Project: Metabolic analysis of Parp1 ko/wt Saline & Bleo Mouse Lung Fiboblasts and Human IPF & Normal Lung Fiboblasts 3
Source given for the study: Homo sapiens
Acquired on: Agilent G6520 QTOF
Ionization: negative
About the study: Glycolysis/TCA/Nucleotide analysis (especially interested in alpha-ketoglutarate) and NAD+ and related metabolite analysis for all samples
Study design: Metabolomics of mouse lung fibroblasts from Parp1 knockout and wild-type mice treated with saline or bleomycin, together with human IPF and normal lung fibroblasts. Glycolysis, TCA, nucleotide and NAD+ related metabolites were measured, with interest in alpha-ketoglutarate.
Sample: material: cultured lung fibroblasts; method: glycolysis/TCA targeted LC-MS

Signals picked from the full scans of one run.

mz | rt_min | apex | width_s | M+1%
689.263 | 6.67 | 8.2e2 | 24 | -
213.005 | 6.68 | 2.4e3 | 20 | -
128.034 | 6.68 | 1.7e3 | 90 | -
208.071 | 6.68 | 1.2e3 | 65 | -
450.204 | 6.68 | 9.9e2 | 30 | -
486.182 | 6.72 | 1.7e3 | 16 | 27
199.165 | 6.72 | 1.1e3 | 12 | -
453.179 | 6.72 | 9.5e2 | 23 | -
366.005 | 6.72 | 7.7e2 | 11 | -
722.507 | 6.73 | 9.3e2 | 59 | -
136.891 | 6.75 | 1.2e3 | 45 | -
796.240 | 6.75 | 1.0e3 | 74 | -
147.084 | 6.75 | 7.5e2 | 21 | -
686.606 | 6.77 | 2.5e3 | 138 | -
792.570 | 6.77 | 8.6e2 | 50 | -
305.020 | 6.78 | 1.1e3 | 27 | -
172.959 | 6.78 | 8.6e2 | 9 | -
311.163 | 6.78 | 8.3e2 | 24 | -
349.201 | 6.80 | 2.2e3 | 31 | -
479.221 | 6.80 | 1.3e3 | 37 | -
269.242 | 6.80 | 7.6e2 | 16 | -
251.161 | 6.82 | 9.3e2 | 20 | -
227.116 | 6.82 | 8.6e2 | 10 | -
346.144 | 6.83 | 1.5e3 | 36 | -
488.182 | 6.83 | 7.3e2 | 17 | -
198.084 | 6.85 | 1.2e3 | 40 | -
302.097 | 6.85 | 9.2e2 | 8 | -
687.604 | 6.85 | 9.0e2 | 15 | -
251.157 | 6.87 | 1.0e3 | 18 | -
293.175 | 6.87 | 7.1e2 | 42 | -
385.179 | 6.90 | 9.9e2 | 25 | -
223.136 | 6.90 | 7.7e2 | 21 | -
88.040 | 6.93 | 2.2e3 | 52 | -
269.248 | 6.93 | 1.1e3 | 30 | -
352.075 | 6.93 | 7.7e2 | 15 | -
207.009 | 6.93 | 7.4e2 | 12 | -
368.000 | 6.95 | 7.5e2 | 41 | -
249.146 | 6.97 | 1.3e3 | 16 | -
176.988 | 6.97 | 1.1e3 | 89 | -
223.019 | 6.97 | 7.9e2 | 40 | -
299.002 | 6.97 | 7.9e2 | 23 | -
687.608 | 6.98 | 9.1e2 | 38 | -
377.229 | 6.98 | 8.9e2 | 18 | -
177.040 | 6.98 | 8.1e2 | 33 | -
171.101 | 7.00 | 1.4e3 | 52 | -
479.216 | 7.00 | 1.1e3 | 38 | -
690.257 | 7.00 | 9.2e2 | 9 | 35
806.255 | 7.03 | 1.7e3 | 24 | -
886.560 | 7.03 | 1.3e3 | 9 | -
136.892 | 7.03 | 1.3e3 | 17 | -
121.032 | 7.05 | 1.3e3 | 21 | -
174.991 | 7.05 | 8.0e2 | 35 | -
450.093 | 7.07 | 8.8e2 | 43 | -
296.136 | 7.07 | 8.2e2 | 21 | -
690.249 | 7.07 | 7.6e2 | 21 | 42
366.007 | 7.08 | 7.8e2 | 22 | -
279.232 | 7.10 | 1.3e3 | 8 | -
173.107 | 7.10 | 1.1e3 | 8 | -
242.218 | 7.10 | 9.6e2 | 9 | -
380.251 | 7.10 | 8.0e2 | 40 | -
249.034 | 7.13 | 1.5e3 | 9 | -
121.030 | 7.15 | 1.5e3 | 10 | -
251.161 | 7.15 | 8.5e2 | 6 | -
357.930 | 7.15 | 8.3e2 | 40 | -
656.578 | 7.15 | 7.3e2 | 10 | -
249.031 | 7.17 | 1.9e3 | 47 | -
92.025 | 7.18 | 1.2e3 | 36 | -
305.014 | 7.18 | 1.1e3 | 19 | -
137.033 | 7.18 | 1.1e3 | 16 | -
192.988 | 7.18 | 8.0e2 | 26 | -
247.040 | 7.22 | 3.0e3 | 70 | -
185.118 | 7.22 | 7.8e2 | 8 | -
173.001 | 7.22 | 7.7e2 | 26 | -
282.252 | 7.22 | 7.7e2 | 26 | -
374.168 | 7.23 | 1.0e3 | 23 | -
318.105 | 7.25 | 1.1e3 | 15 | -
708.307 | 7.25 | 9.8e2 | 31 | -
144.107 | 7.25 | 8.4e2 | 32 | -
251.155 | 7.27 | 1.0e3 | 20 | -
999.015 | 7.27 | 8.5e2 | 67 | -
1034.991 | 7.28 | 8.8e2 | 19 | -
269.243 | 7.28 | 8.4e2 | 5 | -
768.532 | 7.28 | 7.5e2 | 67 | -
451.089 | 7.32 | 1.9e3 | 49 | 28
645.301 | 7.32 | 1.5e3 | 25 | -
199.169 | 7.32 | 8.3e2 | 31 | -
296.133 | 7.32 | 7.6e2 | 12 | -
643.287 | 7.35 | 2.8e3 | 20 | 41
417.221 | 7.35 | 7.8e2 | 20 | -
172.957 | 7.37 | 1.2e3 | 45 | -
693.971 | 7.37 | 1.0e3 | 62 | -
133.013 | 7.37 | 1.0e3 | 31 | -
92.927 | 7.37 | 8.6e2 | 67 | -
176.044 | 7.38 | 1.6e3 | 141 | -
377.233 | 7.38 | 1.1e3 | 30 | -
332.117 | 7.38 | 8.9e2 | 21 | -
249.143 | 7.38 | 7.8e2 | 12 | -
379.247 | 7.40 | 3.1e3 | 39 | -
707.307 | 7.40 | 1.6e3 | 49 | -
622.301 | 7.40 | 1.1e3 | 23 | -
